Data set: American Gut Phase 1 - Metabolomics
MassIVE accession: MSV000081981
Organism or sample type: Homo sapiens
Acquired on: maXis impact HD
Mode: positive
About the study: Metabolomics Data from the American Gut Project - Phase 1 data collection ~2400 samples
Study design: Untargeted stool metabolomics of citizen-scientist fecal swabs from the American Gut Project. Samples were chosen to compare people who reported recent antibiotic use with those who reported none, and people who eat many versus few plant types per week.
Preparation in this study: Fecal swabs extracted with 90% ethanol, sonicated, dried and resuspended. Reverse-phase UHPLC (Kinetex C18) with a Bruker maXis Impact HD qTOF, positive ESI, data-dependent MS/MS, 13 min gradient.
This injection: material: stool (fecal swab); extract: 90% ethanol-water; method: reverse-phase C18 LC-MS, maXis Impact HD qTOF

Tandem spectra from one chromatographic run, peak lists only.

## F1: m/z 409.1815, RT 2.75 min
# mz, Intensity
349.1833, 12
350.1882, 2
407.1886, 100
409.1846, 31

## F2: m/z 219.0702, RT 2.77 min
# mz, Intensity
95.0829, 2
117.0382, 3
126.0448, 4
128.9822, 2
133.0201, 2
135.0515, 3
139.0528, 7
142.0397, 3
145.0154, 3
146.0417, 19
155.0450, 12
159.0314, 3
161.0643, 12
168.0536, 18
177.0407, 5
181.0634, 6
189.0425, 2
190.0681, 19
191.0655, 3
194.9426, 2
196.0693, 2
219.0694, 100

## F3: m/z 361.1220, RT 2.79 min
# mz, Intensity
117.0558, 12
121.0660, 21
148.0220, 5
149.0613, 9
150.0363, 100
167.0618, 9
177.0561, 4
178.0298, 17
193.0436, 23
194.0269, 4
194.0793, 9
208.0438, 5
226.0509, 6
229.1188, 4
247.1398, 4
255.0711, 5
292.1259, 4
298.0883, 11
325.0984, 5
343.1115, 8
344.0951, 12
361.1213, 75

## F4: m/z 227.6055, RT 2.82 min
# mz, Intensity
89.0589, 6
117.0385, 4
124.9883, 4
126.0438, 9
139.0523, 18
145.0159, 23
148.0581, 8
152.0577, 8
161.0648, 85
163.0273, 23
164.0319, 4
174.0716, 8
181.0391, 14
183.0772, 64
186.9574, 4
189.0424, 38
196.0850, 8
205.0909, 100
206.0953, 8
207.0541, 58
209.0588, 4
225.0633, 10

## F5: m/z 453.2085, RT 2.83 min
# mz, Intensity
123.0792, 1
133.0868, 1
227.1073, 2
305.1567, 1
365.1434, 1
393.2113, 9
394.2094, 2
451.1479, 1
451.2127, 50
453.2090, 100

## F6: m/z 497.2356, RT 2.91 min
# mz, Intensity
81.0375, 1
83.0482, 1
87.0441, 2
89.0587, 6
111.0451, 1
133.0823, 3
155.0719, 1
177.1108, 1
195.1232, 1
217.1119, 1
239.1444, 1
243.1221, 1
249.1147, 4
261.1339, 2
305.1580, 2
332.1917, 1
353.1613, 1
375.1857, 1
411.2294, 1
439.1265, 1
495.2371, 1
497.2343, 100

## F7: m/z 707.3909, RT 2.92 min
# mz, Intensity
227.1046, 4
233.0704, 2
249.1173, 100
250.1196, 5
251.1143, 2
478.2554, 10
478.7569, 4

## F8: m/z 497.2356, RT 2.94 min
# mz, Intensity
437.2340, 14
438.2358, 3
495.2417, 100
497.2376, 44

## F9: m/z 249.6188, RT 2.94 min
# mz, Intensity
139.0511, 7
145.0166, 29
148.0546, 5
152.0551, 4
161.0650, 32
163.0269, 16
174.0730, 6
181.0391, 5
183.0815, 25
188.0703, 4
189.0434, 22
196.0878, 8
205.0918, 26
207.0535, 29
208.0535, 4
218.0977, 7
225.0625, 4
227.1037, 100
233.0696, 37

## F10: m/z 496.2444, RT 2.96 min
# mz, Intensity
437.2366, 57
438.2394, 11
496.2452, 100

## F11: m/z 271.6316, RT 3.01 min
# mz, Intensity
145.0162, 20
161.0642, 23
163.0279, 40
174.0710, 14
181.0385, 11
183.0776, 21
189.0428, 28
196.0847, 18
205.0889, 19
207.0535, 42
208.0533, 5
218.0984, 6
227.1045, 41
233.0697, 37
240.1108, 11
249.1181, 100
251.0793, 47

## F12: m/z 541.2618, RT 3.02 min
# mz, Intensity
87.0439, 1
89.0583, 3
111.0427, 1
125.0585, 1
133.0847, 2
155.0673, 2
177.1149, 2
199.0928, 1
221.1491, 1
227.1032, 1
233.0684, 1
239.1478, 1
243.1938, 1
271.1300, 3
349.1861, 1
393.2155, 1
438.1124, 1
481.2580, 2
484.2821, 1
509.7870, 1
539.2657, 14
541.2608, 100

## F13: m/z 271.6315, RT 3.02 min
# mz, Intensity
89.0581, 7
139.0508, 12
145.0178, 22
161.0641, 28
163.0274, 18
174.0728, 14
181.0383, 6
183.0773, 24
189.0429, 31
196.0857, 13
205.0915, 16
207.0518, 31
208.0577, 5
218.0961, 7
227.1044, 24
233.0691, 44
249.1171, 100
251.0787, 35

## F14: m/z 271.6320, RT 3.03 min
# mz, Intensity
89.0590, 9
139.0521, 9
145.0177, 25
152.0618, 7
161.0643, 26
163.0265, 27
174.0721, 15
181.0371, 9
183.0772, 18
189.0443, 33
196.0864, 22
205.0366, 8
205.0927, 24
207.0533, 51
208.0510, 6
218.0985, 17
227.1033, 31
233.0677, 52
240.1140, 7
249.1174, 100
250.1211, 13
251.0805, 53

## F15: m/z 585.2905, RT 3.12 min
# mz, Intensity
525.2881, 12
526.2924, 3
583.2943, 100
585.2905, 22

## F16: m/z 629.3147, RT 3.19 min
# mz, Intensity
569.3147, 11
570.3194, 3
627.3204, 100
629.3167, 55

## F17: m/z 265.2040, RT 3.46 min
# mz, Intensity
88.0744, 3
112.1114, 2
145.1014, 1
192.1424, 1
198.1569, 8
199.1584, 1
205.1657, 2
206.1715, 3
207.1628, 15
208.1702, 1
214.1697, 2
215.1779, 3
235.1755, 31
236.1769, 2
244.1805, 39
245.1811, 4
256.2018, 2
265.2042, 100

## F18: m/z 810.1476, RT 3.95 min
# mz, Intensity
87.0428, 16
89.0586, 87
131.0687, 9
133.0850, 100
177.1117, 36
221.1401, 17
239.1479, 8
265.1620, 11
283.1758, 18
309.1888, 6
327.1989, 17
349.1796, 6
371.2264, 22
393.2064, 5
415.2534, 13
437.2275, 7
459.2817, 11
503.3049, 11
525.2888, 8
569.3165, 8
806.3845, 7
807.4674, 5

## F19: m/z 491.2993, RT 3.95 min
# mz, Intensity
80.0539, 14
87.0429, 10
89.0589, 72
90.0623, 6
102.0669, 22
103.0374, 5
124.0784, 22
133.0847, 100
134.0904, 6
146.0934, 24
155.0986, 35
177.1133, 49
188.1013, 8
199.1237, 16
210.1219, 8
221.1382, 19
265.1670, 6
327.2014, 7
396.3305, 7
414.3347, 16
415.1644, 8
488.9326, 7

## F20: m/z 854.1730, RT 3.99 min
# mz, Intensity
87.0428, 15
89.0587, 67
131.0679, 10
133.0852, 100
177.1117, 54
178.1162, 9
195.1240, 7
221.1364, 10
239.1459, 8
265.1617, 7
283.1751, 17
309.1907, 13
327.2043, 22
371.2285, 27
397.2447, 7
415.2556, 18
459.2709, 13
503.3056, 11
525.2819, 10
569.3096, 7
613.3264, 8
851.1371, 10

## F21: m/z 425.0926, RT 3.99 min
# mz, Intensity
100.0752, 5
126.0548, 4
133.0838, 6
180.0797, 4
180.1001, 6
183.0656, 6
196.0733, 8
209.0240, 11
210.0881, 8
222.0967, 4
236.0253, 7
237.0157, 8
238.0921, 6
240.1231, 8
281.0285, 5
301.0288, 91
302.0324, 12
405.2667, 7
406.2598, 4
407.0869, 9
423.1905, 70
425.0915, 100

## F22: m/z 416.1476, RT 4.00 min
# mz, Intensity
81.0684, 6
98.0960, 16
178.0324, 2
190.0219, 3
209.0215, 11
218.0182, 5
225.0304, 2
232.0961, 7
233.0980, 3
236.0287, 7
237.0179, 6
253.0306, 2
281.0239, 4
301.0293, 82
302.0341, 12
315.1060, 4
398.1184, 100
399.1209, 22
400.1230, 3
416.1484, 73

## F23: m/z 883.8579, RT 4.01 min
# mz, Intensity
87.0420, 12
89.0593, 46
133.0848, 100
175.0993, 9
177.1116, 52
221.1339, 10
265.1612, 9
283.1742, 20
327.2038, 13
349.1768, 8
371.2256, 20
393.1866, 9
415.2570, 9
441.2708, 7
459.2776, 18
463.2547, 8
503.3065, 15
547.3299, 12
569.3178, 9
591.3652, 7
880.8215, 7
881.4890, 8

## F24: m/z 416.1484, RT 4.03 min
# mz, Intensity
81.0694, 4
98.0961, 14
178.0316, 13
209.0215, 10
218.0183, 4
232.0974, 12
236.0300, 4
237.0167, 7
253.0284, 3
281.0242, 3
301.0298, 72
302.0336, 9
398.1179, 100
399.1220, 20
416.1481, 88

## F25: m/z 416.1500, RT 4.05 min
# mz, Intensity
81.0697, 4
84.0798, 2
98.0959, 19
150.0362, 3
178.0313, 16
209.0220, 12
218.0190, 5
225.0352, 2
232.0974, 11
236.0306, 5
237.0175, 7
253.0296, 2
281.0216, 3
301.0291, 88
302.0336, 10
315.1092, 3
318.0565, 2
398.1188, 100
399.1228, 21
400.1291, 3
416.1483, 74

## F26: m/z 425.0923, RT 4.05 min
# mz, Intensity
126.0558, 8
177.1161, 6
209.0201, 14
218.0181, 8
224.1243, 4
225.0354, 4
236.0285, 4
237.0171, 10
241.0666, 3
253.0253, 4
299.1439, 3
300.1392, 3
301.0297, 100
302.0352, 10
342.0930, 3
351.2324, 5
369.2416, 3
387.2551, 5
407.0808, 16
408.0818, 4
423.1910, 15
425.0915, 89

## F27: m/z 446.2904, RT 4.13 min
# mz, Intensity
89.0566, 8
112.0735, 7
169.0981, 8
171.0821, 7
179.0834, 7
209.1318, 16
227.1470, 15
237.1672, 10
267.1775, 11
301.0295, 35
317.2272, 18
335.2374, 52
336.2459, 10
353.2505, 20
410.2723, 17
412.2744, 9
413.1443, 7
428.2835, 47
429.1363, 16
429.2773, 14
430.1101, 14
446.2912, 100

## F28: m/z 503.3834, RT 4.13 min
# mz, Intensity
102.0664, 18
115.0903, 32
133.0830, 22
147.1125, 27
162.1145, 27
175.1518, 16
193.1242, 14
201.1646, 17
221.1418, 13
232.1238, 21
265.2070, 18
301.0331, 26
351.2500, 13
355.2667, 14
466.3003, 14
482.2722, 17
485.3781, 48
486.3733, 34
500.2776, 37
501.2259, 14
501.2728, 48
503.3874, 100

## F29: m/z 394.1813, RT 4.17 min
# mz, Intensity
100.0754, 17
137.0584, 5
165.0739, 5
166.0895, 32
167.0676, 5
168.0794, 6
183.0658, 18
184.0730, 14
185.0835, 5
192.1010, 9
193.0875, 7
194.0950, 16
196.0732, 14
197.0799, 7
210.1115, 57
211.1184, 15
215.1801, 6
222.0915, 38
223.0976, 16
225.0961, 7
284.1422, 6
394.1837, 100

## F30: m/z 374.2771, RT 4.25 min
# mz, Intensity
105.0685, 2
119.0842, 4
121.1005, 3
131.0844, 2
133.1004, 2
135.1140, 3
145.1026, 3
147.1183, 4
159.1164, 7
178.0325, 2
185.1313, 3
199.1491, 4
213.1644, 8
241.1948, 4
245.1537, 3
247.1675, 8
313.2126, 3
337.2507, 5
355.2630, 100
356.2663, 28
357.2709, 4
374.2760, 8

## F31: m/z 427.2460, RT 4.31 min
# mz, Intensity
115.1413, 4
118.0614, 5
140.0233, 5
143.0876, 7
163.8262, 5
164.1051, 4
171.1368, 5
175.1405, 7
204.1325, 4
209.0198, 6
215.1425, 4
233.1841, 6
240.1097, 4
253.0281, 6
301.0274, 54
357.2645, 5
373.2645, 11
391.2864, 6
409.0932, 13
425.0913, 9
425.2152, 5
427.2446, 100

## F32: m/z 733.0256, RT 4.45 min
# mz, Intensity
87.0428, 5
100.1115, 100
101.1146, 9
133.0835, 7
164.0159, 6
177.1168, 6
178.0947, 10
269.7101, 6
294.0821, 6
299.1435, 12
309.2040, 6
345.1415, 5
360.0866, 6
398.8489, 6
407.2093, 5
435.1884, 5
445.7388, 7
470.1812, 13
539.2220, 6
559.2032, 5
731.3846, 7
733.0251, 73

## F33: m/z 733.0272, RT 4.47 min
# mz, Intensity
100.1108, 53
124.0784, 7
128.0718, 6
133.0852, 6
153.9218, 5
203.1098, 5
217.9188, 5
227.0584, 4
240.1221, 5
254.1336, 4
299.1379, 13
300.1385, 5
374.2903, 5
385.1492, 4
452.2237, 4
469.1771, 8
555.2524, 5
557.2012, 5
603.2658, 5
631.2120, 6
656.4089, 4
733.0305, 100

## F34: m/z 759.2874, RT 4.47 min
# mz, Intensity
177.1067, 4
210.1078, 4
226.1121, 3
255.1212, 5
279.1145, 4
285.1122, 6
297.1229, 46
298.1308, 5
299.1367, 12
299.2331, 4
329.1537, 4
339.1382, 8
396.2339, 3
473.1505, 7
474.1539, 4
523.2323, 5
583.2561, 28
584.2543, 10
741.2840, 12
742.2740, 6
743.2873, 4
759.2896, 100

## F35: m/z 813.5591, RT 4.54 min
# mz, Intensity
209.1318, 4
227.1432, 5
245.1535, 12
253.1569, 5
271.1693, 13
297.1852, 5
311.1997, 4
317.2286, 8
335.2369, 29
336.2410, 7
353.2472, 100
354.2498, 25
355.2526, 4
371.2578, 45
372.2604, 10
389.2690, 65
390.2722, 21
407.2791, 12
408.2861, 4
795.5403, 7
796.5428, 4
813.5510, 28

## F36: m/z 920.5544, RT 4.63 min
# mz, Intensity
161.1352, 6
319.2412, 6
337.2519, 36
338.2572, 9
355.2624, 26
357.2793, 31
358.2826, 13
379.2965, 16
397.3095, 14
412.2800, 11
413.2904, 10
415.3217, 9
430.2965, 77
431.2990, 27
433.3312, 7
448.3053, 100
449.3111, 35
450.3127, 7
822.5969, 8
825.6206, 6
840.6102, 5
917.4767, 6

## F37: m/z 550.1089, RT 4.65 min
# mz, Intensity
86.0979, 2
100.1111, 15
124.0824, 3
133.0834, 5
177.1103, 4
199.1261, 3
243.1503, 2
246.9270, 4
272.9401, 7
395.2279, 7
396.2350, 3
413.2407, 22
414.2437, 4
431.2488, 5
493.1865, 6
498.3380, 3
511.2056, 6
512.2047, 3
529.2161, 43
530.2134, 4
547.2220, 7
550.1086, 100

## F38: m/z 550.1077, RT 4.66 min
# mz, Intensity
86.0947, 4
100.1110, 14
111.0749, 2
155.1009, 4
177.1105, 3
188.0715, 2
221.1411, 3
246.9254, 5
265.1096, 2
272.9382, 5
301.1355, 2
395.2295, 6
413.2351, 14
431.2485, 4
493.1919, 5
494.1990, 2
511.2053, 7
529.2150, 30
530.2283, 4
547.2261, 4
547.3406, 3
550.1060, 100

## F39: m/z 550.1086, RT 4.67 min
# mz, Intensity
80.0544, 2
86.0947, 3
100.1101, 10
101.1142, 2
121.1018, 2
147.1167, 3
159.0769, 2
210.1086, 2
272.9391, 6
339.2652, 4
395.2268, 3
413.2377, 6
471.3618, 4
493.1862, 2
497.3420, 7
511.2059, 8
515.3531, 2
529.2136, 11
532.3714, 5
533.3657, 3
547.3673, 2
550.1083, 100

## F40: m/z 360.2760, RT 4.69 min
# mz, Intensity
81.0716, 11
85.0258, 25
95.0834, 9
107.0863, 9
121.1022, 15
123.1102, 6
143.0876, 7
145.0455, 6
161.1331, 6
162.1344, 9
186.1407, 7
191.0265, 6
211.1584, 7
230.1991, 5
242.2028, 5
281.2355, 7
283.1822, 6
322.2668, 5
346.0637, 5
358.2787, 45
358.3199, 12
360.2753, 100

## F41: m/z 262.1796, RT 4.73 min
# mz, Intensity
94.0557, 8
119.0897, 6
120.0113, 6
120.0446, 7
145.0967, 6
162.0719, 14
163.0771, 9
170.1094, 7
178.0856, 100
179.0901, 23
198.1739, 9
199.1486, 12
199.1806, 8
202.1248, 21
205.0966, 9
214.1115, 9
220.1065, 9
220.1344, 85
221.1397, 15
231.1174, 12
238.9473, 6
241.1263, 8

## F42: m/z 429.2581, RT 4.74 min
# mz, Intensity
85.0279, 12
123.1171, 9
145.0987, 7
149.1383, 9
150.1049, 8
152.0694, 9
166.0827, 11
211.1422, 8
221.1525, 8
234.1631, 9
253.1779, 7
299.1377, 8
299.1668, 9
304.1265, 9
353.2537, 13
374.2851, 8
390.2797, 7
390.3126, 8
395.2882, 8
409.2480, 8
411.2349, 8
429.2592, 100

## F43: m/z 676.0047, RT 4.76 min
# mz, Intensity
80.0538, 6
86.0971, 4
87.0411, 5
89.0585, 5
100.1112, 8
124.0828, 5
133.0849, 12
177.1091, 4
183.1355, 3
185.7841, 3
190.1066, 4
199.1256, 4
221.1379, 3
243.1372, 3
273.9347, 3
279.8406, 2
290.0971, 3
372.8281, 3
380.8235, 3
398.8343, 4
674.3829, 3
676.0027, 100

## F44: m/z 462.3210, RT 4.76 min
# mz, Intensity
90.0540, 35
119.0825, 15
172.1177, 8
181.0995, 8
191.1459, 9
209.1346, 10
211.1510, 20
223.1552, 8
223.1766, 7
225.1602, 8
250.1646, 8
253.1954, 8
319.2442, 9
320.2502, 8
337.2473, 15
338.2491, 10
355.2531, 10
426.3058, 11
444.2629, 8
444.3108, 80
445.3111, 26
462.3257, 100

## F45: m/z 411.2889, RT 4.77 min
# mz, Intensity
81.0692, 13
103.0469, 11
158.1012, 14
159.1177, 21
169.1023, 22
184.1123, 13
197.1355, 14
213.1668, 13
225.1582, 23
251.1757, 11
257.1956, 13
301.0459, 16
302.2106, 11
303.1939, 13
329.2106, 14
355.2598, 19
365.2877, 30
393.2922, 20
399.1184, 11
409.1957, 12
409.2769, 19
411.2933, 100

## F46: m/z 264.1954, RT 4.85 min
# mz, Intensity
91.0542, 3
93.0719, 5
121.0630, 100
122.0685, 11
138.0901, 49
139.0957, 2
163.0680, 3
170.0765, 4
183.0848, 4
205.0885, 3
206.1216, 5
211.1494, 3
215.1202, 9
215.1890, 5
224.1248, 19
225.0392, 3
226.8377, 3
233.1332, 8
242.1313, 7
243.1441, 3
249.2041, 3
264.1971, 76

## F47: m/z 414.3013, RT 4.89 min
# mz, Intensity
81.0674, 15
112.0723, 7
143.0695, 7
145.0992, 15
149.1302, 10
157.0951, 7
158.0914, 13
159.1149, 15
173.1320, 15
175.1451, 12
201.1638, 19
213.1619, 12
215.1790, 11
227.1738, 7
243.2124, 9
255.2090, 11
305.2116, 7
321.2631, 9
339.2673, 8
395.3066, 9
412.3017, 13
414.3021, 100

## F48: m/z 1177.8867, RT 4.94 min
# mz, Intensity
181.1206, 3
189.1629, 2
201.1622, 2
215.1793, 4
247.1688, 3
275.2003, 2
339.2674, 6
357.2788, 100
358.2817, 26
359.2841, 4
375.2892, 15
376.2904, 3
749.5739, 7
750.5765, 4
767.5809, 6
768.5864, 5
785.5936, 9
786.5971, 6

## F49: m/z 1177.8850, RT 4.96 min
# mz, Intensity
189.1647, 4
201.1620, 3
215.1800, 5
243.2121, 2
247.1706, 2
339.2690, 5
357.2253, 2
357.2792, 100
358.2814, 27
359.2882, 4
375.2877, 16
376.2954, 4
749.5768, 10
750.5724, 6
767.5861, 10
768.5878, 4
785.5941, 10
786.6046, 4

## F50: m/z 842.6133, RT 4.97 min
# mz, Intensity
89.0578, 5
102.0687, 8
133.0855, 9
135.1156, 4
146.0938, 4
175.1457, 4
177.1108, 10
215.1820, 8
230.1663, 4
239.1756, 4
304.1895, 4
321.2587, 8
339.2710, 18
357.2982, 4
414.3008, 92
415.3060, 21
432.3090, 24
433.3205, 6
450.3197, 100
451.3255, 30
452.3227, 5
583.2476, 4

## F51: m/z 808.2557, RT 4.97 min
# mz, Intensity
133.0842, 15
145.0642, 35
177.0900, 100
179.1078, 29
190.1028, 18
221.1404, 29
278.0683, 18
292.0911, 22
297.1217, 17
415.2855, 29
468.1731, 93
469.1680, 16
470.1716, 59
471.1755, 23
486.1835, 20
583.2590, 51
584.2643, 20
614.2157, 62
615.2073, 15
616.2142, 45
632.2340, 34
808.2603, 96

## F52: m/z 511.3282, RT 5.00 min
# mz, Intensity
101.0548, 9
142.9379, 10
155.1010, 8
161.1270, 8
173.1331, 17
177.1273, 10
186.1340, 10
199.1459, 10
201.1667, 12
222.0922, 9
227.1812, 11
257.1903, 10
257.2291, 9
321.2549, 9
339.2668, 27
351.1714, 10
365.2045, 11
452.2058, 9
475.3078, 100
476.3015, 14
509.2801, 10
509.3173, 15

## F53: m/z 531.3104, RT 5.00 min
# mz, Intensity
85.0293, 6
89.0544, 3
95.0844, 2
122.0257, 3
125.0932, 2
130.0473, 5
130.0849, 2
162.1087, 2
197.1343, 3
207.1729, 5
223.1422, 2
225.1853, 2
283.1278, 2
300.7817, 2
307.2282, 3
309.2098, 15
340.1252, 2
414.0616, 2
475.3119, 2
521.7269, 2
529.3527, 3
531.3112, 100

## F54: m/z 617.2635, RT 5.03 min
# mz, Intensity
186.9642, 29
243.9441, 44
245.9372, 64
246.9189, 37
247.9300, 30
267.9416, 44
269.9371, 35
274.9346, 43
287.9500, 56
289.9461, 40
292.0873, 34
299.1394, 87
300.1447, 31
309.9489, 29
331.9536, 32
393.9681, 54
413.9789, 35
455.9873, 28
475.9927, 47
540.0063, 100
558.0204, 71
617.2653, 69

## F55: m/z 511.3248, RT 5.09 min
# mz, Intensity
141.0833, 7
173.1319, 8
183.1160, 7
189.1078, 7
199.1513, 8
211.1466, 7
215.1786, 7
228.1883, 7
261.1317, 7
321.2556, 29
339.2628, 46
339.3160, 7
340.2711, 8
357.2776, 12
358.2789, 11
365.1965, 12
381.2306, 7
457.2954, 10
475.3039, 100
476.3073, 24
477.3121, 8
509.2900, 28

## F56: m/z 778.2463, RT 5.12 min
# mz, Intensity
147.0805, 9
159.1139, 6
173.1313, 6
191.1417, 5
199.1496, 4
213.1610, 6
241.1569, 5
247.1703, 7
292.0888, 7
319.2425, 6
337.2534, 40
338.2554, 8
355.2634, 100
356.2663, 22
373.2749, 69
374.2767, 11
389.2702, 5
391.2833, 88
392.2863, 17
438.1614, 7
440.1581, 4
778.2386, 8

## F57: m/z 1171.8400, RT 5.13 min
# mz, Intensity
199.1484, 3
247.1699, 2
319.2427, 4
337.2527, 29
338.2557, 7
355.2632, 94
356.2661, 22
357.2699, 3
373.2739, 95
374.2770, 23
375.2806, 4
391.2842, 100
392.2881, 24
393.2903, 3
781.5613, 65
782.5650, 34
783.5682, 9

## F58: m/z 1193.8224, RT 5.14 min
# mz, Intensity
337.2546, 3
355.2637, 11
356.2660, 3
373.2737, 12
374.2776, 4
391.2846, 10
392.2870, 4
408.3106, 6
413.2662, 100
414.2698, 25
415.2741, 3
447.2429, 4
614.4051, 3
614.9001, 3
800.5366, 4
801.0402, 4
803.5431, 24
804.5500, 11
805.5488, 3
819.5093, 3
996.1735, 4
996.6801, 4

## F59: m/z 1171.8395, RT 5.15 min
# mz, Intensity
319.2422, 4
337.2531, 27
338.2560, 7
355.2636, 90
356.2673, 23
357.2691, 3
373.2741, 94
374.2773, 23
375.2802, 3
391.2848, 100
392.2881, 24
393.2898, 4
781.5622, 88
782.5655, 45
783.5695, 12

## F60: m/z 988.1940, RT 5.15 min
# mz, Intensity
337.2523, 19
338.2571, 4
355.2633, 53
356.2657, 17
373.2740, 56
374.2781, 14
391.2846, 56
392.2886, 12
393.2873, 3
408.3105, 11
409.3130, 3
413.2666, 100
414.2697, 24
415.2752, 3
431.2763, 3
597.4159, 16
597.9188, 14
598.4194, 6
781.5609, 14
782.5650, 7
803.5450, 17
804.5467, 8

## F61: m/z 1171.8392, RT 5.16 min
# mz, Intensity
199.1485, 2
319.2418, 4
337.2532, 26
338.2554, 7
355.2638, 84
356.2667, 22
357.2695, 3
373.2742, 92
374.2776, 22
375.2801, 3
391.2843, 100
392.2883, 25
393.2892, 4
781.5616, 89
782.5651, 46
783.5677, 12
784.5688, 2

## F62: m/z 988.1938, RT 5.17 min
# mz, Intensity
319.2427, 4
337.2544, 17
338.2568, 6
355.2636, 62
356.2669, 16
373.2740, 58
374.2768, 15
391.2848, 55
392.2892, 17
393.2883, 3
408.3125, 11
413.2665, 100
414.2704, 34
415.2754, 6
597.4160, 27
597.9165, 18
598.4183, 7
781.5638, 18
782.5666, 9
783.5729, 3
803.5432, 21
804.5454, 9

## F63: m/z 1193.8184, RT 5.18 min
# mz, Intensity
355.2621, 6
356.2678, 2
373.2731, 8
374.2774, 2
391.2831, 9
392.2873, 3
408.3099, 5
413.2668, 100
414.2700, 23
415.2793, 13
431.2804, 3
447.2435, 2
608.4021, 3
799.5913, 2
801.0443, 2
803.5452, 24
804.0475, 3
804.5488, 15
805.5532, 5
995.6766, 3
996.1785, 2
